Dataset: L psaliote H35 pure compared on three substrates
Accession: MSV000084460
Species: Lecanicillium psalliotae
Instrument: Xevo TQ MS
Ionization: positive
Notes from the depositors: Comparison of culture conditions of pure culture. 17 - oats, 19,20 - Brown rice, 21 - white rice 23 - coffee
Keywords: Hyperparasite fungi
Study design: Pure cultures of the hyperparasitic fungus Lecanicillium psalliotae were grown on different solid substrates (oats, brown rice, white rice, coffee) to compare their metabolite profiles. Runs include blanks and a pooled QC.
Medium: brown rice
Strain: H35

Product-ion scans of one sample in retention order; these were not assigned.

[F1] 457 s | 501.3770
strong (>30%): 501.375
weak (<5%): 107.088 148.076 205.229 279.203 315.276 346.172 378.275 389.219 391.234 400.987 415.238 440.324 445.287

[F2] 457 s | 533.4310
strong (>30%): 533.430
medium (5-30%): 131.083 177.119 193.159 216.177 287.227 343.296 363.796 377.274 413.219 422.330 441.373 515.405 516.423

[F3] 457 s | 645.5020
strong (>30%): 95.085 109.104 165.085 183.140 304.242 314.275 337.271 350.237 354.160 473.301 504.373 617.499 617.534 645.502

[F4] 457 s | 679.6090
strong (>30%): 119.088 165.171 337.274 339.295 383.252 493.303 493.379
medium (5-30%): 245.233 339.275 340.294 387.209 531.399 606.378 677.524

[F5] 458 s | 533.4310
strong (>30%): 123.074 135.119 201.153 217.199 266.175 295.073 318.778 408.769 441.368 462.322 471.244 488.363 497.424 515.420

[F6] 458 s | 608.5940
strong (>30%): 67.052 109.102 123.082 147.115 262.250 277.217 297.220 313.268 540.444 574.557 589.471 590.545 608.585
medium (5-30%): 298.271

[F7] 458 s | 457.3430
strong (>30%): 457.349
weak (<5%): 157.099 171.078 175.109 200.123 244.134 285.097 367.335 411.171 420.393 439.318 440.351 441.370 442.418

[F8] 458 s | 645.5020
strong (>30%): 85.106 97.100 109.101 165.081 184.069 197.190 263.236 333.254 337.184 349.277 367.253 491.363 560.411 617.502

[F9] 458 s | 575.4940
strong (>30%): 98.104 107.090 133.102 145.102 262.248 279.238 320.259 346.281 483.319 534.271 537.312 540.429 547.422 557.461

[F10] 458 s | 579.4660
strong (>30%): 109.099 295.169 299.197 419.037
medium (5-30%): 135.114 182.007 280.235 300.206 303.161 429.256 485.349 539.440 560.502 562.385

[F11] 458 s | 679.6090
strong (>30%): 119.084 337.262 339.291
medium (5-30%): 95.089 165.086 245.220 263.251 337.281 339.272 340.291 359.314 383.247 493.387 494.378

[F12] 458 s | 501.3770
strong (>30%): 501.376
medium (5-30%): 83.084 447.261
weak (<5%): 235.043 265.185 291.119 297.248 347.178 389.224 390.237 391.201 394.439 441.305 445.283

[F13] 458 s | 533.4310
strong (>30%): 149.131 173.130 363.796 441.384 516.606
medium (5-30%): 95.089 135.120 191.147 266.242 379.285 408.789 442.376 479.378 516.715

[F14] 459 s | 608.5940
strong (>30%): 108.090 161.093 262.247 264.244 280.261 282.273 313.279 317.223 317.363 318.205 557.459 571.461 589.489 591.565

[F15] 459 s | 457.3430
strong (>30%): 107.084 161.135 189.162 209.128 213.166 229.195 319.196 386.722 397.367 398.386 439.322 443.337
medium (5-30%): 95.087 187.111

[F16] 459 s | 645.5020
strong (>30%): 69.033 177.118 233.214 292.276 313.273 337.257 337.275 350.243 367.242 474.125 491.385 583.405 626.511 631.527

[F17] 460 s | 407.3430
strong (>30%): 135.120 145.110 147.114 173.136 187.145 201.156 202.177 213.164 215.177 229.193 245.155 309.255 323.280 365.133

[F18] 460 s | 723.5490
strong (>30%): 163.040
medium (5-30%): 117.035 135.051 145.031 193.048 227.059 242.089 265.200 283.059 283.074 325.076 385.181 388.209 614.467

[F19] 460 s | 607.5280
strong (>30%): 119.087 147.119 160.076 259.200 275.236 280.259 282.277 313.274 463.355 557.461 590.482 590.558 593.455
medium (5-30%): 91.055

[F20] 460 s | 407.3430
strong (>30%): 69.070 109.099 121.100 149.132 159.122 173.131 174.146 191.178 199.155 201.161 246.233 343.267 365.324 392.300

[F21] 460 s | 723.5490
strong (>30%): 135.046 145.030 163.039
medium (5-30%): 117.037 133.104 161.058 164.044 255.077 283.053 323.062 325.069 387.206 389.239 467.394

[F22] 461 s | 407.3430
strong (>30%): 117.072 121.099 147.120 159.112 213.158 251.137 253.074 255.218 265.200 283.238 285.169 285.253 325.284 365.323

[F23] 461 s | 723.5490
strong (>30%): 163.038
medium (5-30%): 135.051 145.025 145.034 164.038 217.045 283.052 296.067 313.280 325.063 381.316 451.346 467.214 613.504

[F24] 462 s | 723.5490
strong (>30%): 135.049 163.038
medium (5-30%): 135.036 145.031 191.038 213.122 314.061 325.078 385.189 386.184 532.497 589.440 720.525 723.552

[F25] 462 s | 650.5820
strong (>30%): 337.274 634.575
medium (5-30%): 81.072 243.215 262.257 263.240 279.234 338.279 353.274 354.273 615.503 616.506 617.510 635.583

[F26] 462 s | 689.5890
strong (>30%): 353.268 409.293
medium (5-30%): 227.128 227.139 228.124 354.271 397.224 410.294 415.237 483.371 484.375 505.354 653.474

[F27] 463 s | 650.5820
strong (>30%): 337.273 615.495 634.577 635.574
medium (5-30%): 81.072 109.102 227.126 261.222 262.254 279.233 280.264 338.276 353.272 616.499

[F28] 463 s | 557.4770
strong (>30%): 137.103 215.203 223.168 241.208 243.217 259.199 261.225 278.223 279.226 280.237 381.187 399.331 539.448 540.450

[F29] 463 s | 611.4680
strong (>30%): 135.122 145.105 147.119 161.182 277.214 279.234 317.208 319.217 335.220 337.280 523.446 531.396 597.484 611.460

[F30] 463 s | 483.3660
strong (>30%): 241.208 483.368
medium (5-30%): 187.110 262.147 283.171 339.220 355.292 410.331 424.374 425.280 441.352 445.277 447.143 454.329

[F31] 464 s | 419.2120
strong (>30%): 109.063 109.101 141.004 146.105 165.089 175.153 177.164 199.140 229.198 251.044 307.104 363.163 367.316 402.342

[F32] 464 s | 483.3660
strong (>30%): 483.362
medium (5-30%): 109.068 125.098 131.080 171.106 196.121 209.129 267.214 284.185 285.183 311.247 443.325 443.351 447.295

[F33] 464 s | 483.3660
strong (>30%): 239.149 283.163 453.327 483.364
medium (5-30%): 89.053 95.088 125.093 161.059 193.160 206.159 338.299 405.175 441.268 469.369

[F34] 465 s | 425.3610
strong (>30%): 81.070 94.074 109.100 119.083 123.124 135.114 161.131 187.147 202.173 203.177 205.193 340.243 407.345 407.373

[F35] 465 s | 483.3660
strong (>30%): 139.116 304.074 409.307
medium (5-30%): 89.059 133.096 151.113 175.078 197.139 227.131 283.174 296.108 401.982 444.397 466.331

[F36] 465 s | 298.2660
strong (>30%): 66.020 171.122 173.133 176.938 213.899 215.899 219.885 223.148 245.187 256.172 256.254 265.019 270.175 281.060

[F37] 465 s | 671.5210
strong (>30%): 122.105 156.141 166.099 227.122 281.265 311.293 321.236 333.200 335.220 336.289 393.251 493.396 505.390 627.264

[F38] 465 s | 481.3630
strong (>30%): 481.364
weak (<5%): 152.998 227.135 235.143 259.141 315.087 315.200 371.269 373.257 381.270 384.346 386.174 442.298 443.303

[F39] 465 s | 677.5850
strong (>30%): 150.104 337.274 339.287 340.298 548.442 603.435
medium (5-30%): 185.075 354.393 393.265 417.329 491.364 492.388 503.358 661.453

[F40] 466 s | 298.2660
strong (>30%): 281.051 283.235 298.263
medium (5-30%): 97.082 115.964 163.153 189.097 256.257 256.270 256.295 257.277 273.180 279.211 282.048

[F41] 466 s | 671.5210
strong (>30%): 184.075 195.094 287.192 389.232 625.457
medium (5-30%): 93.070 233.241 283.266 321.296 337.271 369.256 545.782 626.481 665.705

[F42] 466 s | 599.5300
strong (>30%): 123.120 159.116 234.042 243.210 261.221 317.244 321.241 323.259 456.379 544.473 562.344 597.490 599.533
medium (5-30%): 231.216

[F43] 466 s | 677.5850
strong (>30%): 121.099 265.255 337.241 337.268 395.201 417.337 436.367 529.312 563.353 565.405 661.470
medium (5-30%): 477.516 491.364 512.415

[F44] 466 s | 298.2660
strong (>30%): 281.048
medium (5-30%): 67.053 117.960 157.097 158.863 174.865 215.883 215.896 223.161 242.178 251.096 256.273 283.041 284.267

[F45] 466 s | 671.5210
strong (>30%): 157.106 184.070 339.265 391.247
medium (5-30%): 95.084 280.915 319.100 333.211 515.437 533.394 543.422 582.607 652.599 669.410

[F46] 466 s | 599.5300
strong (>30%): 109.093 131.071 135.121 163.038 242.204 261.229 303.261 317.239 319.108 321.242 335.305 411.326 527.495 543.489

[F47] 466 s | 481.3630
strong (>30%): 481.365
weak (<5%): 123.121 150.138 166.164 169.044 192.115 204.027 220.138 223.143 269.132 345.245 375.101 445.332 479.342

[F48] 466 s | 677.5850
strong (>30%): 261.187 316.861 337.236 337.272 339.290 381.298 395.201 453.353 489.357 517.355 615.507 620.536 662.481
medium (5-30%): 319.308

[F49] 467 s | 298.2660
strong (>30%): 108.088 115.965 161.137 256.260 257.269 274.277 281.052 281.253
medium (5-30%): 271.172 276.043 282.050 282.197 283.047 283.255

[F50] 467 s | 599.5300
strong (>30%): 93.068 109.056 239.155 243.210 261.221 291.214 319.222 363.174 475.230 543.472 544.451 545.487 564.413 580.538

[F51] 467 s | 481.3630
strong (>30%): 481.364
weak (<5%): 139.114 159.124 203.152 283.176 302.077 309.092 312.111 329.246 353.148 423.370 443.316

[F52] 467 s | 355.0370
strong (>30%): 267.000
medium (5-30%): 73.047 107.086 111.111 267.995 268.998
weak (<5%): 81.070 170.185 174.138 250.963 256.215 261.224 268.975 269.991

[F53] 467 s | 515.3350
strong (>30%): 403.203 459.270
medium (5-30%): 291.085 347.142 348.144 363.171 404.208 460.270 515.337
weak (<5%): 161.098 291.071 308.116 348.119 364.178

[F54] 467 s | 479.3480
strong (>30%): 479.347
weak (<5%): 203.108 283.176 300.085 313.268 313.319 315.219 329.246 386.360 396.927 408.319 427.279 436.354 449.330

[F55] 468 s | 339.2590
strong (>30%): 298.311
medium (5-30%): 299.314
weak (<5%): 123.120 299.299 300.314 301.063 301.081

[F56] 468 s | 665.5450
strong (>30%): 93.078 261.227 265.254 311.304 333.208 367.248 409.263 448.374 462.208 479.369 627.408 631.486 663.447 663.529

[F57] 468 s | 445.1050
strong (>30%): 341.019 342.017
medium (5-30%): 73.041 207.034 324.982 326.980 343.012 344.018 344.211 407.300 427.353 429.120 429.347 443.334

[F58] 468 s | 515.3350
strong (>30%): 403.203 459.266
medium (5-30%): 347.140 404.206 460.268 515.330
weak (<5%): 291.079 348.142 461.280

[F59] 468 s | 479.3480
strong (>30%): 479.350
weak (<5%): 93.077 151.099 221.056 225.117 283.168 299.023 340.289 347.007 357.089 387.335 400.185 423.374 441.326

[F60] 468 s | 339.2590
strong (>30%): 298.310
medium (5-30%): 299.314
weak (<5%): 121.099 193.156 300.321 301.077

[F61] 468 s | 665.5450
strong (>30%): 111.081 148.128 185.118 242.102 261.225 317.211 335.257 523.369 571.303 613.491 627.388 641.445 663.508 665.549

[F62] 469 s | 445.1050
strong (>30%): 115.967 145.096 157.989 177.166 214.096 231.178 274.187 341.020
medium (5-30%): 114.969 209.137 241.109 415.164 416.394 427.355

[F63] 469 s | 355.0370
strong (>30%): 67.053 109.095 122.105 155.147 267.003 267.998 311.109 347.094
medium (5-30%): 91.053 97.106 123.082 176.152 245.216 267.185

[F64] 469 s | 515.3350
strong (>30%): 403.204 459.268
medium (5-30%): 291.078 347.142 404.206 460.271 515.330
weak (<5%): 348.144 405.206

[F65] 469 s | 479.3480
strong (>30%): 479.351
weak (<5%): 133.089 170.040 177.117 213.172 283.185 382.305 386.312 388.335 399.105 419.363 447.317 461.334 461.375

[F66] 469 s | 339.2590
strong (>30%): 298.313 299.315
medium (5-30%): 301.073
weak (<5%): 137.131 151.147 255.124 264.221 283.247 299.093 300.322 323.236

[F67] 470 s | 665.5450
strong (>30%): 369.245 409.221 617.521 663.519
medium (5-30%): 171.115 337.277 338.270 491.372 533.411 599.507 627.940 631.481 631.530 647.469

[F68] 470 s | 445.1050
strong (>30%): 161.135 187.033 341.012
medium (5-30%): 89.063 115.965 127.007 233.155 243.104 317.197 342.006 396.774 405.259 411.169 426.338

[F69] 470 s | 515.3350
strong (>30%): 403.204 459.269
medium (5-30%): 291.076 347.143 387.221 404.202 460.259 460.277 515.338
weak (<5%): 261.230 348.141 404.159 405.202 461.286

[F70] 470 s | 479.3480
strong (>30%): 479.349
weak (<5%): 125.100 147.077 187.013 199.121 218.134 265.078 285.187 317.033 329.261 367.299 436.239 461.340 469.953

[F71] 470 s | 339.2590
strong (>30%): 298.308
medium (5-30%): 107.085 111.084 123.121 124.121 188.115 215.187 231.204 240.188 281.069 299.238 299.311 301.076
weak (<5%): 109.100

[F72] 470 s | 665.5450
strong (>30%): 184.068 355.286 497.257 617.509 661.906 663.508 663.550
medium (5-30%): 93.072 141.129 156.983 201.135 245.224 481.404 636.419

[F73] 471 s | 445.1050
strong (>30%): 187.041
medium (5-30%): 82.075 124.055 139.075 143.974 145.000 187.024 187.145 232.204 249.155 300.237 387.359 402.950 442.257

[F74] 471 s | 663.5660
strong (>30%): 547.408

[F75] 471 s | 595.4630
strong (>30%): 121.104 124.110 132.086 160.072 171.118 273.232 283.266 307.264 309.322 317.217 337.274 354.303 502.932 543.468

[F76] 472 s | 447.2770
strong (>30%): 187.035 192.143
medium (5-30%): 188.042 189.061 192.110 213.012 232.079 250.188 321.068 403.357 406.246 407.279 414.331 429.394

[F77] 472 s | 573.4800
strong (>30%): 81.071 135.112 177.128 259.201 261.226 277.217 383.278 401.337 527.421 527.459 555.402 555.430 556.386
medium (5-30%): 537.440

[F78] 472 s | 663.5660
strong (>30%): 663.519
weak (<5%): 663.456

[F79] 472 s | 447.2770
strong (>30%): 187.040 447.278
medium (5-30%): 93.076 105.069 133.088 170.112 188.048 203.114 313.084 343.009 351.240 429.339 432.361 432.390

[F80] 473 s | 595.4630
strong (>30%): 95.087 283.271 289.185 299.193 301.220 317.210 415.373 497.358
medium (5-30%): 119.089 310.309 421.339 438.330 541.442 553.314

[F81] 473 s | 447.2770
strong (>30%): 187.039
medium (5-30%): 119.085 139.082 207.106 233.119 274.808 287.270 341.024 342.021 351.154 386.151 390.354 401.364 408.301

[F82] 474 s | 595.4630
strong (>30%): 193.158 257.117 317.211 317.248 409.260 537.461 553.379 579.412 584.940
medium (5-30%): 159.120 283.263 474.342 559.408 579.455

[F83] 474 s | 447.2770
strong (>30%): 447.274
medium (5-30%): 67.055 169.126 179.064 187.038 236.134 342.013 357.273 384.280 389.183 394.292 402.245 428.348 429.284

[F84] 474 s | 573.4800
strong (>30%): 218.168 261.231 277.219 287.226 317.241 355.308 555.356 555.438 556.445
medium (5-30%): 131.087 137.130 293.215 463.341 539.439

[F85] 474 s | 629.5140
strong (>30%): 107.089 135.115 227.122 277.218 279.192 293.204 293.224 309.111 317.210 318.213 352.297 415.257 436.325 575.429

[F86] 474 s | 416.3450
strong (>30%): 151.077 191.108
medium (5-30%): 81.070 132.035 150.071 155.084 176.080 177.092 205.118 217.111 221.137 383.332 387.347 414.304

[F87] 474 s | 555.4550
strong (>30%): 277.212 395.666 537.434 555.448
medium (5-30%): 77.035 121.103 174.132 175.152 279.236 282.237 409.349 505.499 517.419 538.443

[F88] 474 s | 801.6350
strong (>30%): 109.102 133.104 491.375 519.291 520.286 521.300 522.367 523.323 525.314 548.302 576.546 717.501
medium (5-30%): 522.306 617.458

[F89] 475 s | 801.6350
strong (>30%): 266.122 519.293 523.316
medium (5-30%): 107.092 235.056 371.249 379.303 487.340 487.379 613.456 654.522 739.775 768.568 799.534

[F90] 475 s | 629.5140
strong (>30%): 133.086 135.115 235.212 277.211 293.206 293.217 294.215 317.214 318.215 338.274 575.450 611.467 613.487
medium (5-30%): 235.172

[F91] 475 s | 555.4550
strong (>30%): 119.090 125.090 131.084 143.090 163.147 173.138 174.135 260.189 262.232 277.210 441.278 519.446 537.436 538.441
